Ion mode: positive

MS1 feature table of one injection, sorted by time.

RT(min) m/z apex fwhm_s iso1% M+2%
16.93 690.699 2.2e1 3 - -
16.93 628.575 1.9e1 6 - -
16.93 670.640 1.8e1 6 - -
16.94 619.590 2.7e1 10 - -
16.94 574.533 2.7e1 5 - -
16.94 553.552 2.1e1 6 - -
16.94 170.101 1.7e1 9 - -
16.95 652.673 2.8e1 5 - -
16.95 610.636 2.3e1 4 - -
16.95 498.509 2.0e1 6 - -
16.95 612.558 1.9e1 3 - -
16.95 593.596 1.8e1 6 - -
16.96 526.536 2.6e1 5 - -
16.97 522.505 2.2e1 4 - -
16.98 621.433 3.6e1 5 - -
16.98 390.302 3.0e1 4 - -
16.99 284.185 7.4e1 4 - -
16.99 376.320 7.2e1 5 - -
16.99 211.171 5.5e1 4 - -
16.99 254.250 5.1e1 4 - -
16.99 268.265 4.9e1 3 - -
16.99 304.311 3.8e1 3 - -
16.99 221.179 3.3e1 3 - -
16.99 700.662 2.1e1 4 - -
16.99 438.273 1.8e1 5 - -
17.00 374.311 8.0e1 5 - -
17.00 649.657 6.0e1 4 - -
17.00 282.283 4.5e1 4 - -
17.00 650.664 4.4e1 25 - -
17.00 175.150 3.8e1 5 - -
17.00 212.195 3.6e1 3 - -
17.00 249.169 3.5e1 4 - -
17.00 198.188 2.4e1 4 - -
17.00 173.132 2.3e1 4 - -
17.00 959.562 1.6e1 5 - -
17.01 554.562 3.2e1 3 - -
17.01 146.983 3.0e1 9 - -
17.01 248.163 2.9e1 4 - -
17.01 593.414 2.9e1 8 - -
17.01 209.158 2.6e1 3 - -
17.01 109.102 1.7e1 4 - -
17.02 630.594 2.9e1 4 - -
17.03 588.546 2.9e1 5 - -
17.03 558.507 1.6e1 3 - -
17.04 471.337 2.5e1 9 - -
17.04 670.621 1.6e1 6 - -
17.05 650.658 4.9e1 14 - -
17.05 512.520 2.9e1 5 - -
17.05 574.544 2.7e1 10 - -
17.05 569.586 2.4e1 5 - -
17.05 496.486 2.4e1 3 - -
17.05 570.593 2.2e1 10 - -
17.05 603.565 1.8e1 5 - -
17.06 229.138 4.5e1 4 - -
17.06 644.610 3.4e1 7 - -
17.06 524.513 3.0e1 6 - -
17.06 401.932 1.9e1 4 - -
17.07 564.544 6.3e1 6 - -
17.07 576.552 6.2e1 7 52 -
17.07 634.633 5.4e1 6 - -
17.07 632.606 4.6e1 6 - -
17.07 633.618 2.6e1 4 - -
17.07 498.509 1.9e1 6 - -
17.07 673.891 1.5e1 4 - -
17.07 580.575 5.3e1 6 - -
17.07 664.680 4.4e1 11 - -
17.07 512.528 2.6e1 3 - -
17.07 534.501 2.6e1 2 - -
17.07 617.595 1.7e1 7 - -
17.08 624.643 3.7e1 7 - -
17.08 763.528 3.0e1 7 - -
17.08 658.629 3.0e1 8 - -
17.08 674.671 2.9e1 3 - -
17.08 672.654 2.8e1 3 - -
17.08 680.700 2.4e1 7 - -
17.08 560.524 2.4e1 2 - -
17.08 556.579 1.8e1 5 - -
17.08 528.560 1.6e1 3 - -
17.09 620.619 6.9e1 6 - -
17.09 564.550 6.4e1 3 - -
17.09 538.538 6.0e1 24 - -
17.09 304.976 3.4e1 21 - -
17.09 565.561 3.0e1 7 - -
17.09 551.542 2.9e1 8 - -
17.09 102.078 2.0e1 4 - -
17.09 535.514 1.7e1 6 - -
17.10 618.595 5.6e1 10 - -
17.10 604.582 5.5e1 10 - -
17.10 582.596 5.2e1 11 - -
17.10 663.461 4.0e1 5 - -
17.10 660.643 3.5e1 6 - -
17.10 510.504 3.2e1 6 - -
17.10 688.681 2.9e1 15 - -
17.10 572.524 2.0e1 11 - -
17.10 103.957 2.0e1 26 - -
17.10 634.868 1.8e1 5 - -
17.11 620.610 6.8e1 8 - -
17.11 750.525 4.0e1 5 66 -
17.11 708.507 3.6e1 5 54 -
17.11 506.473 2.7e1 15 - -
17.11 583.593 2.5e1 8 - -
17.11 541.551 2.4e1 4 - -
17.11 665.675 2.0e1 4 - -
17.11 496.491 1.9e1 3 - -
17.11 605.910 1.8e1 6 - -
17.11 391.278 1.8e1 6 - -
17.11 555.563 1.7e1 6 - -
17.12 686.451 6.2e1 5 - -
17.12 562.531 3.9e1 7 - -
17.12 399.315 3.3e1 4 - -
17.12 702.690 2.5e1 7 - -
17.12 694.499 2.3e1 3 - -
17.12 527.547 1.9e1 4 - -
17.12 634.630 6.8e1 44 46 -
17.12 522.501 3.7e1 11 - -
17.12 672.642 3.2e1 4 - -
17.12 651.660 2.6e1 3 - -
17.12 567.568 2.5e1 4 - -
17.12 539.538 2.4e1 17 - -
17.12 603.563 2.4e1 5 - -
17.12 734.788 2.4e1 5 - -
17.12 1103.750 2.2e1 4 - -
17.12 706.732 2.1e1 5 - -
17.12 508.944 2.0e1 7 - -
17.13 646.626 5.8e1 7 51 -
17.13 644.613 4.6e1 4 - -
17.13 638.663 3.7e1 13 - -
17.13 487.367 3.4e1 3 - -
17.13 569.583 2.2e1 5 - -
17.13 532.483 2.0e1 6 - -
17.13 494.474 2.0e1 4 - -
17.14 685.207 5.0e1 8 - -
17.14 644.624 4.9e1 8 - -
17.14 674.664 4.6e1 17 - -
17.14 662.659 4.4e1 9 - -
17.14 548.518 3.8e1 14 55 -
17.14 649.652 3.1e1 8 - -
17.14 621.621 3.1e1 7 - -
17.14 215.125 3.0e1 10 - -
17.14 520.496 2.2e1 7 - -
17.14 716.708 2.1e1 4 - -
17.14 694.730 1.7e1 10 - -
17.15 265.965 8.0e1 11 - -
17.15 592.582 7.3e1 30 49 -
17.15 616.583 4.9e1 6 - -
17.15 686.202 3.7e1 5 47 -
17.15 691.176 1.6e1 5 - -
17.16 580.588 7.3e1 14 42 -
17.16 684.211 6.9e1 7 - -
17.16 648.640 5.4e1 7 - -
17.16 129.989 4.4e1 19 - -
17.16 678.689 3.0e1 14 - -
17.16 537.910 2.9e1 11 - -
17.16 860.606 2.8e1 7 - -
17.16 605.908 2.4e1 4 - -
17.16 197.976 2.3e1 10 - -
17.16 102.091 1.7e1 5 - -
17.16 615.575 1.7e1 7 - -
17.17 594.595 7.5e1 21 - -
17.17 273.170 5.7e1 8 - -
17.17 689.173 3.7e1 4 - -
17.17 605.585 3.2e1 6 - -
17.17 508.480 3.0e1 12 - -
17.17 510.511 2.9e1 5 - -
17.17 684.650 1.8e1 5 - -
17.17 691.482 1.7e1 5 - -
17.17 698.222 3.7e1 7 70 -
17.17 642.590 3.0e1 11 - -
17.17 553.563 2.9e1 6 - -
17.17 326.882 2.3e1 12 - -
17.17 663.473 2.0e1 5 - -
17.18 632.615 5.6e1 17 - -
17.18 565.551 3.4e1 8 - -
17.18 704.710 2.4e1 9 - -
17.18 555.569 2.3e1 11 - -
17.18 702.699 2.0e1 4 - -
17.18 508.939 1.8e1 4 - -
17.18 559.391 1.6e1 8 - -
17.19 620.613 7.1e1 15 - -
17.19 576.551 5.7e1 38 - -
17.19 604.583 5.5e1 37 - -
17.19 590.575 4.9e1 5 55 -
17.19 443.329 4.7e1 13 - -
17.19 588.553 4.2e1 13 - -
17.19 624.652 3.9e1 6 - -
17.19 524.517 3.7e1 12 - -
17.19 690.697 3.3e1 17 47 -
17.19 661.649 2.6e1 6 - -
17.19 556.581 2.5e1 4 - -
17.19 587.535 1.8e1 9 - -
17.20 580.581 6.3e1 10 - -
17.20 576.546 4.8e1 4 - -
17.20 595.601 3.9e1 20 - -
17.20 579.577 3.0e1 5 - -
17.20 651.671 2.5e1 4 - -
17.21 610.624 5.3e1 7 44 -
17.21 550.541 5.0e1 6 - -
17.21 609.611 3.5e1 7 - -
17.21 656.609 3.2e1 9 - -
17.21 666.686 3.1e1 5 - -
17.21 496.490 2.7e1 4 - -
17.21 498.508 2.5e1 4 - -
17.21 663.663 2.3e1 3 - -
17.21 654.620 2.0e1 4 - -
17.21 685.643 1.9e1 6 - -
17.21 629.590 1.8e1 11 - -
17.22 552.554 5.7e1 5 - -
17.22 215.125 3.4e1 3 - -
17.22 676.676 3.3e1 12 - -
17.22 670.640 2.2e1 7 - -
17.23 596.615 5.8e1 16 - -
17.23 590.566 5.7e1 19 - -
17.23 146.984 3.6e1 9 - -
17.23 566.901 3.1e1 8 - -
17.23 567.556 2.5e1 8 - -
17.23 538.532 5.4e1 11 - -
17.23 498.901 2.8e1 11 - -
17.23 355.281 2.6e1 12 - -
17.23 527.536 1.9e1 6 - -
17.23 365.890 1.6e1 8 - -
17.24 578.567 8.0e1 29 - -
17.24 618.599 6.3e1 25 - -
17.24 548.515 3.7e1 4 - -
17.25 564.551 6.3e1 35 48 -
17.25 822.547 4.6e1 5 - -
17.25 621.616 3.6e1 22 - -
17.25 635.624 3.2e1 7 - -
17.25 532.484 3.0e1 8 - -
17.25 512.525 3.0e1 5 - -
17.25 673.885 2.2e1 4 - -
17.25 607.434 2.1e1 4 - -
17.25 700.683 2.0e1 5 - -
17.25 685.219 1.7e1 3 - -
17.26 582.600 5.3e1 15 - -
17.26 597.617 3.0e1 10 - -
17.26 600.552 2.7e1 14 - -
17.26 546.506 2.7e1 3 - -
17.26 663.672 2.5e1 3 - -
17.26 698.660 1.7e1 12 - -
17.27 552.547 5.1e1 7 - -
17.27 443.337 5.1e1 8 47 -
17.27 554.564 4.4e1 5 - -
17.27 522.509 3.6e1 7 - -
17.27 619.455 2.9e1 6 - -
17.27 586.536 2.6e1 4 - -
17.27 659.626 2.2e1 6 - -
17.27 541.553 2.1e1 4 - -
17.27 455.310 1.9e1 3 - -
17.27 537.524 1.7e1 2 - -
17.28 421.332 8.4e1 13 - -
17.28 566.568 6.4e1 9 - -
17.28 562.534 4.4e1 16 58 -
17.28 672.651 3.2e1 7 - -
17.28 619.606 3.2e1 6 - -
17.28 217.106 2.4e1 11 - -
17.28 236.987 1.6e1 10 - -
17.28 519.406 8.4e1 3 - -
17.28 568.579 6.0e1 27 - -
17.28 362.928 4.3e1 17 - -
17.28 487.370 4.1e1 6 - -
17.28 215.129 3.4e1 8 - -
17.28 520.490 2.8e1 12 - -
17.28 515.353 2.3e1 3 - -
17.29 399.307 5.1e1 7 - -
17.29 530.842 2.4e1 3 - -
17.29 612.648 1.8e1 3 - -
17.30 229.143 4.1e1 21 - -
17.30 607.603 3.9e1 12 - -
17.30 534.503 3.4e1 12 - -
17.30 401.934 3.0e1 9 - -
17.30 841.801 1.6e1 3 - -
17.31 536.521 5.2e1 25 - -
17.31 562.541 4.5e1 7 - -
17.31 614.563 3.6e1 4 - -
17.31 603.584 2.2e1 4 - -
17.31 741.861 1.8e1 7 - -
17.32 646.630 5.1e1 12 - -
17.32 471.327 3.1e1 4 - -
17.32 663.665 2.6e1 5 - -
17.32 675.650 1.8e1 4 - -
17.32 802.803 1.6e1 4 - -
17.33 526.533 4.0e1 28 - -
17.33 634.880 2.6e1 6 - -
17.33 531.378 2.5e1 5 - -
17.34 273.171 4.3e1 3 - -
17.34 649.649 3.0e1 9 - -
17.34 572.514 2.5e1 8 - -
17.34 616.481 1.9e1 8 - -
17.34 716.712 1.6e1 7 - -
17.34 610.632 5.9e1 10 50 -
17.34 662.668 4.4e1 6 - -
17.34 496.495 2.5e1 4 - -
17.34 686.652 2.5e1 11 - -
17.34 838.844 2.4e1 4 - -
17.34 462.855 1.7e1 6 - -
17.35 644.611 4.5e1 9 - -
17.35 638.652 3.7e1 11 - -
17.35 658.631 3.5e1 8 - -
17.35 498.897 3.2e1 5 - -
17.35 539.536 2.8e1 5 - -
17.35 504.456 2.1e1 3 - -
17.35 563.538 1.9e1 4 - -
17.35 587.535 1.9e1 8 - -
17.35 617.469 1.7e1 4 - -
17.36 606.600 7.3e1 42 - -
17.36 548.518 3.8e1 7 - -
17.36 455.317 3.4e1 10 - -
17.36 427.305 2.3e1 5 - -
17.36 197.981 1.9e1 10 - -
17.36 673.638 1.8e1 6 - -
17.37 593.594 3.6e1 9 - -
17.37 146.980 3.2e1 5 - -
17.37 678.701 3.0e1 5 - -
17.37 565.548 3.0e1 3 - -
17.37 666.812 2.0e1 7 - -
17.37 643.605 1.7e1 6 - -
17.38 650.654 4.3e1 7 - -
17.38 574.532 4.1e1 16 - -
17.38 605.580 3.4e1 5 - -
17.38 674.657 3.3e1 7 70 -
17.38 642.589 2.9e1 4 - -
17.38 304.974 2.8e1 5 - -
17.38 583.600 2.7e1 7 - -
17.38 647.630 2.6e1 5 - -
17.38 575.525 2.1e1 12 - -
17.38 619.443 2.0e1 4 - -
17.38 689.670 1.7e1 5 - -
17.39 538.538 5.7e1 17 - -
17.39 644.620 4.4e1 9 - -
17.39 607.598 3.5e1 4 - -
17.39 553.556 2.9e1 5 - -
17.39 684.634 2.1e1 5 - -
17.39 537.905 2.1e1 9 - -
17.39 694.732 1.7e1 5 - -
17.39 594.604 7.6e1 14 - -
17.39 580.583 6.9e1 24 - -
17.39 648.644 5.8e1 25 - -
17.39 602.564 4.7e1 15 - -
17.39 362.929 4.6e1 6 - -
17.39 609.623 4.0e1 22 - -
17.39 510.504 3.1e1 24 - -
17.39 631.605 2.6e1 5 - -
17.39 577.549 2.6e1 10 - -
17.39 569.591 2.2e1 4 - -
17.39 617.590 2.0e1 5 - -
17.39 102.089 1.8e1 7 - -
17.39 530.470 1.7e1 4 - -
17.39 691.702 1.6e1 4 - -
17.40 622.623 6.9e1 9 51 -
17.40 624.642 4.6e1 10 53 -
17.40 522.503 3.5e1 10 47 -
17.40 628.574 2.6e1 3 - -
17.40 645.615 2.3e1 5 - -
17.40 365.890 1.7e1 3 - -
17.40 598.842 1.6e1 5 - -
17.41 273.169 5.1e1 24 - -
17.41 560.511 3.4e1 13 - -
17.41 555.565 2.5e1 7 - -
17.42 590.564 5.8e1 6 - -
17.42 562.531 4.2e1 4 - -
17.42 588.550 3.6e1 10 - -
17.42 215.126 3.4e1 3 - -
17.42 326.343 2.2e1 4 - -
17.42 525.515 1.7e1 3 - -
17.43 632.617 5.6e1 9 - -
17.43 660.645 4.1e1 20 - -
17.43 546.507 2.7e1 9 - -
17.44 494.473 2.4e1 12 - -
17.44 304.302 1.6e1 5 - -
17.44 471.332 1.6e1 5 - -
17.45 534.502 3.5e1 22 - -
17.45 549.516 2.9e1 5 - -
17.45 581.597 2.9e1 4 - -
17.45 640.571 2.4e1 4 62 -
17.45 617.581 1.8e1 5 - -
17.45 659.635 1.6e1 4 - -
17.45 639.656 1.6e1 3 - -
17.45 554.562 4.9e1 13 - -
17.45 674.670 3.3e1 6 - -
17.45 656.601 2.7e1 4 - -
17.45 605.580 2.7e1 4 - -
17.46 1021.646 6.1e1 15 - -
17.46 534.510 3.4e1 12 - -
17.46 605.895 3.2e1 4 - -
17.46 704.711 2.8e1 8 - -
17.46 532.478 2.8e1 4 - -
17.46 656.614 2.7e1 9 - -
17.46 653.683 1.6e1 3 - -
17.47 129.988 4.7e1 20 - -
17.47 574.540 3.4e1 3 - -
17.47 215.126 2.8e1 6 - -
17.47 589.554 2.7e1 17 - -
17.47 553.551 2.6e1 4 - -
17.47 700.684 2.4e1 10 - -
17.47 124.084 1.9e1 9 - -
17.47 326.878 1.9e1 9 - -
17.47 442.307 1.8e1 6 - -
17.48 582.593 5.3e1 5 - -
17.48 568.589 4.9e1 6 - -
17.48 662.659 4.2e1 10 - -
